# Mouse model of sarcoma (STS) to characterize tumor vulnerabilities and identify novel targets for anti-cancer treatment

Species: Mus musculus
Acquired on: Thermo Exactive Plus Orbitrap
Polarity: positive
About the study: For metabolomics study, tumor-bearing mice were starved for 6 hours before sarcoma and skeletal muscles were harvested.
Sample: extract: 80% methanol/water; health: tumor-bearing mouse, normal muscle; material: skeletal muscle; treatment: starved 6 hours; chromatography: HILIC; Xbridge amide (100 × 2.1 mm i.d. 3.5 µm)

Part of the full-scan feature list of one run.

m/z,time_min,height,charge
286.180,2.74,9.6e4,-
134.081,2.74,8.1e4,-
116.071,2.74,7.7e4,-
240.072,2.74,6.3e4,-
342.045,2.74,5.2e4,-
524.299,2.74,5.2e4,-
621.303,2.74,5.0e4,-
242.087,2.74,4.2e4,-
115.957,2.74,4.2e4,-
719.058,2.74,4.1e4,-
269.096,2.74,3.9e4,-
600.403,2.74,2.9e4,-
482.421,2.74,2.4e4,-
176.038,2.76,2.8e5,-
151.097,2.76,2.4e5,-
506.361,2.76,1.8e5,1
189.124,2.76,6.8e4,-
198.043,2.76,4.8e4,-
133.097,2.76,4.6e4,-
190.053,2.76,4.5e4,-
435.395,2.76,4.1e4,-
461.411,2.76,4.0e4,-
105.034,2.76,3.8e4,-
442.060,2.76,3.0e4,-
182.048,2.76,3.0e4,-
412.306,2.76,2.6e4,-
358.296,2.78,1.6e5,-
432.280,2.78,1.3e5,-
530.325,2.78,1.3e5,1
244.186,2.78,7.2e4,-
490.330,2.78,6.1e4,-
81.017,2.78,4.8e4,-
93.045,2.78,4.5e4,-
227.176,2.78,4.4e4,-
168.123,2.78,4.0e4,-
84.044,2.78,3.8e4,-
184.097,2.78,3.4e4,-
130.085,2.78,3.2e4,-
220.114,2.78,3.1e4,-
172.133,2.78,2.1e4,-
